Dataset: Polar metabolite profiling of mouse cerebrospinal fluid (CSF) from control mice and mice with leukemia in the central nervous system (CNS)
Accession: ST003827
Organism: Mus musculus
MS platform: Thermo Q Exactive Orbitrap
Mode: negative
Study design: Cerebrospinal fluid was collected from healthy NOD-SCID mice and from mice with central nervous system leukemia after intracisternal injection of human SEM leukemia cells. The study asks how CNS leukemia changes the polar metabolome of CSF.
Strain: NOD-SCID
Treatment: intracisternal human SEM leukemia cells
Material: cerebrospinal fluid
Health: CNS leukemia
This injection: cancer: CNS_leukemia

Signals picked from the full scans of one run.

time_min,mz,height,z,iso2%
3.49,584.909,6.6e5,1,39
3.52,170.010,4.1e6,-,-
3.52,552.936,2.8e6,-,-
3.52,152.971,2.1e6,-,-
3.52,348.981,9.6e5,-,-
3.52,179.000,8.7e5,-,-
3.52,168.966,6.3e5,-,-
3.52,322.981,6.2e5,-,-
3.52,139.004,5.7e5,-,-
3.52,98.967,5.1e5,-,-
3.52,187.025,4.3e5,-,-
3.54,461.908,2.0e6,-,-
3.54,138.020,4.9e6,-,-
3.54,275.041,4.1e6,1,2
3.54,412.956,1.8e6,1,-
3.54,228.052,1.6e6,-,-
3.54,886.858,8.6e5,1,-
3.54,448.919,7.9e5,-,-
3.54,168.030,6.8e5,-,-
3.54,427.174,5.2e5,-,-
3.57,183.078,1.2e6,-,-
3.57,75.009,1.2e6,-,-
3.57,426.977,1.2e6,-,-
3.57,260.923,1.1e6,-,-
3.57,289.029,6.8e5,-,-
3.57,130.051,6.6e5,-,-
3.57,553.941,5.7e5,-,-
3.57,554.933,4.8e5,1,-
3.57,308.960,4.3e5,-,-
3.57,155.963,4.2e5,-,-
3.57,187.960,3.9e5,-,-
3.59,426.968,2.9e6,-,-
3.59,430.928,2.1e6,1,-
3.59,298.943,5.5e5,-,-
3.60,121.041,3.8e6,-,-
3.60,854.887,2.6e6,-,-
3.60,123.008,1.9e6,-,-
3.60,101.024,1.7e6,-,-
3.60,385.042,1.6e6,-,-
3.60,319.970,1.4e6,-,-
3.60,274.985,1.2e6,-,-
3.60,153.007,1.2e6,-,-
3.60,183.066,9.9e5,-,-
3.60,856.885,9.7e5,-,-
3.60,133.041,9.4e5,-,-
3.60,383.966,8.9e5,-,-
3.60,216.933,7.4e5,-,-
3.60,111.020,7.0e5,-,-
3.60,227.068,6.5e5,-,-
3.60,126.987,6.1e5,-,-
3.60,125.072,6.1e5,-,-
3.60,163.113,5.5e5,-,-
3.60,133.014,4.3e5,-,-
3.62,153.993,3.6e6,-,-
3.62,426.704,5.0e5,-,-
3.62,427.169,4.2e5,-,-
3.62,221.022,4.2e5,-,-
3.65,426.962,1.9e6,-,-
3.65,855.890,1.3e6,-,-
3.65,156.966,9.1e5,-,-
3.65,844.896,8.3e5,-,-
3.65,106.736,7.2e5,-,-
3.65,169.062,6.0e5,-,-
3.65,141.955,4.8e5,-,-
3.67,293.968,2.4e6,-,-
3.67,340.954,2.2e6,1,-
3.67,73.030,1.4e6,-,-
3.67,92.014,7.5e5,-,-
3.67,108.995,6.4e5,-,-
3.67,295.964,4.9e5,-,-
3.69,430.941,8.5e5,-,-
3.70,111.056,3.0e6,-,-
3.70,426.914,2.6e6,-,-
3.70,339.961,2.1e6,1,19
3.70,170.958,1.9e6,-,-
3.70,151.963,1.3e6,-,-
3.70,275.013,1.1e6,-,-
3.70,139.963,6.3e5,-,-
3.70,290.957,6.0e5,-,-
3.70,167.989,6.0e5,-,-
3.70,400.949,5.7e5,-,-
3.70,149.994,5.5e5,-,-
3.70,323.981,5.2e5,-,-
3.70,169.008,4.7e5,-,-
3.70,426.891,4.5e5,-,-
3.70,335.017,4.1e5,-,-
3.73,185.046,7.1e5,-,-
3.73,105.022,6.7e5,-,-
3.73,366.970,5.7e5,-,-
3.73,127.976,5.3e5,-,-
3.73,394.909,5.1e5,-,-
3.73,147.056,4.6e5,-,-
3.75,229.036,8.1e5,-,-
3.75,291.957,3.0e6,-,-
3.75,83.014,2.0e6,-,-
3.75,151.981,1.8e6,-,-
3.75,293.078,5.9e5,-,-
3.75,109.987,5.0e5,-,-
3.78,212.965,3.1e6,-,-
3.78,136.004,2.3e6,-,-
